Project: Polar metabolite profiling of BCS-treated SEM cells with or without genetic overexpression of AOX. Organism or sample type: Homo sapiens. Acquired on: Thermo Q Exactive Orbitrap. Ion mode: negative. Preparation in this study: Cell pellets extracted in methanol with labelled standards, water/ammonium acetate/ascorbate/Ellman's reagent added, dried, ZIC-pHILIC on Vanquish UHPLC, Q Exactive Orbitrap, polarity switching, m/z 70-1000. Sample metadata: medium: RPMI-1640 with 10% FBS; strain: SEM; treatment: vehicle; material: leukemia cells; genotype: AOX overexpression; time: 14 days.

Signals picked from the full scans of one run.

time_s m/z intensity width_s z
646 141.056 5.6e4 37 -
646 275.013 5.4e4 29 -
646 211.098 5.0e4 8 -
647 380.066 1.2e5 12 1
648 168.991 3.2e5 12 -
648 480.982 1.0e5 16 -
648 173.118 7.3e4 103 -
648 187.061 5.9e4 24 -
649 121.029 8.8e5 29 -
649 112.988 3.8e5 5 -
649 74.991 2.6e5 164 -
649 380.064 2.3e5 11 1
649 249.061 6.8e4 8 -
650 389.017 1.3e5 6 -
650 445.053 1.3e5 11 1
650 326.974 1.2e5 11 -
651 407.028 4.3e5 35 -
651 425.038 2.9e5 6 1
651 88.988 2.0e5 11 -
651 197.977 1.9e5 20 -
651 406.031 1.2e5 12 -
651 390.037 9.8e4 6 -
651 241.144 8.6e4 14 -
651 348.956 7.1e4 8 -
652 123.999 6.7e5 6 -
652 152.989 5.1e5 15 -
652 228.996 5.0e5 14 -
652 393.012 1.2e5 6 1
652 377.013 1.1e5 8 -
652 93.019 9.8e4 95 -
652 217.035 9.5e4 15 -
652 474.973 8.8e4 6 -
652 223.134 5.6e4 16 -
653 459.001 3.3e5 9 1
653 423.000 3.2e5 6 -
653 422.976 1.2e5 14 -
653 422.004 5.9e4 5 -
653 556.979 5.0e4 9 -
653 422.947 5.0e4 17 -
654 135.024 2.9e5 12 -
654 157.012 2.9e5 14 -
654 261.149 1.2e5 94 -
654 452.993 1.2e5 6 -
654 198.061 7.3e4 12 -
654 328.937 6.5e4 9 -
654 309.992 5.8e4 6 -
654 497.055 5.1e4 8 -
654 139.076 4.9e4 14 -
655 452.988 1.7e5 9 -
655 415.037 4.5e5 14 1
655 261.948 3.7e5 15 1
655 135.071 2.2e5 11 -
655 289.033 1.4e5 15 -
655 452.982 1.1e5 9 -
655 466.988 6.3e4 47 -
655 290.008 5.6e4 6 -
655 422.797 5.4e4 3 -
655 144.067 5.3e4 6 -
655 251.165 5.2e4 11 -
655 365.084 5.0e4 13 -
656 310.988 1.4e5 32 1
656 445.005 5.8e4 9 -
657 135.025 4.7e5 14 -
657 135.034 3.6e5 18 -
657 134.989 2.2e5 15 -
657 135.037 1.7e5 17 -
657 279.051 1.4e5 15 -
657 307.047 1.2e5 14 -
657 135.022 1.1e5 15 -
657 134.986 7.8e4 17 -
657 105.757 6.4e4 14 -
657 142.051 5.7e4 23 -
657 81.046 5.4e4 17 -
657 126.020 5.0e4 20 -
658 306.985 3.9e5 3 1
658 257.981 3.1e5 3 -
658 364.991 2.6e5 3 -
658 503.055 1.6e5 3 -
658 602.988 1.2e5 5 -
658 535.035 6.4e4 9 -
658 75.009 1.1e6 9 -
658 99.009 5.4e5 8 -
658 182.997 1.4e5 12 -
658 751.964 1.4e5 15 -
658 534.968 9.2e4 12 1
658 88.040 6.1e4 58 -
658 193.008 5.9e4 23 -
658 227.021 5.5e4 6 -
660 438.982 7.7e4 11 -
660 117.019 7.7e5 57 1
660 456.993 6.7e5 12 1
660 735.982 6.2e5 15 1
660 110.025 2.2e5 172 -
660 367.486 1.0e5 14 2
660 153.092 9.8e4 31 -
660 244.961 5.9e4 12 -
660 84.009 5.8e4 9 -
660 462.993 5.7e4 5 -
660 227.129 5.2e4 20 -
660 565.933 5.2e4 12 -
660 224.028 5.0e4 5 -
661 507.993 3.6e5 14 1
661 379.033 3.1e5 23 1
661 392.903 1.9e5 12 1
661 158.925 9.6e4 14 -
661 795.056 7.0e4 14 -
661 220.147 6.8e4 5 -
661 187.134 6.6e4 8 -
661 228.984 6.5e4 20 -
661 304.982 5.7e4 11 -
661 118.030 4.9e4 15 -
663 545.968 3.1e5 18 1
663 378.036 8.4e4 17 -
663 422.795 5.2e4 5 -
663 426.022 1.1e6 17 1
663 75.009 1.0e6 81 1
663 351.038 2.6e5 23 1
663 78.959 2.5e5 17 -
663 108.004 1.9e5 70 -
663 563.936 1.2e5 12 1
663 543.935 9.6e4 11 -
663 546.502 7.7e4 9 2
663 228.205 5.5e4 11 -
663 154.087 5.4e4 29 -
663 149.046 5.2e4 8 -
664 264.474 2.5e5 15 -
664 350.042 8.5e4 17 -
664 115.076 9.2e5 44 -
664 566.052 7.3e5 11 1
664 127.004 4.5e5 75 -
664 134.047 2.7e5 18 -
664 587.979 2.6e5 13 1
664 516.973 2.3e5 9 2
664 282.020 2.1e5 11 2
664 166.040 1.2e5 137 -
664 573.965 9.2e4 12 -
664 74.025 7.0e4 18 -
664 528.458 6.9e4 9 -
664 240.059 6.2e4 9 -
664 587.030 6.1e4 9 -
664 178.992 5.2e4 23 -
666 403.999 5.1e4 9 -
666 129.019 9.6e5 5 -
666 363.038 6.0e5 18 1
666 289.115 1.7e5 8 -
666 90.971 1.5e5 31 -
666 86.025 6.6e4 74 -
666 561.947 6.4e4 12 -
666 281.464 6.1e4 11 -
667 402.995 4.3e5 12 -
667 362.041 1.4e5 19 -
667 757.967 1.2e5 26 -
667 213.007 1.2e5 15 -
667 549.938 9.8e4 22 -
667 625.939 8.9e4 16 -
667 197.999 8.4e4 37 -
667 135.072 8.3e4 9 -
667 197.914 8.2e4 12 -
667 517.973 6.6e4 9 -
667 113.036 6.3e4 23 -
667 201.077 5.7e4 54 -
667 264.976 5.5e4 11 -
667 189.052 5.3e4 11 -
669 99.009 5.3e5 9 -
669 580.026 6.0e4 9 -
669 154.003 5.7e4 20 -
669 169.123 5.6e4 15 -
669 135.971 5.6e4 37 -
671 175.035 1.3e5 8 -
671 135.945 1.1e5 170 -
672 136.033 1.1e6 6 -
672 425.037 3.6e5 24 -
672 241.012 3.3e5 10 1
672 372.003 1.9e5 10 1
672 319.044 1.2e5 11 -
672 197.974 8.1e4 8 -
672 346.056 7.5e4 23 -
672 408.031 6.8e4 19 -
672 261.966 6.3e4 11 -
672 536.068 5.5e4 9 -
672 170.009 5.0e4 34 -
672 125.995 4.9e4 15 -
674 132.030 2.8e5 11 -
674 88.988 1.3e5 6 -
674 96.009 6.9e4 96 -
674 142.051 5.1e4 40 -
675 390.036 1.7e5 28 -
675 391.033 6.5e5 26 -
675 197.977 2.2e5 21 -
675 388.966 1.3e5 22 -
675 125.061 6.0e4 52 -
675 259.022 5.6e4 12 -
675 404.028 4.9e4 14 -
677 108.004 1.8e5 6 -
677 239.003 9.1e4 32 -
678 112.988 3.1e5 12 -
679 392.036 8.8e4 20 1
680 129.019 1.1e6 14 -
680 78.959 9.6e4 11 -
680 429.088 9.6e4 11 -
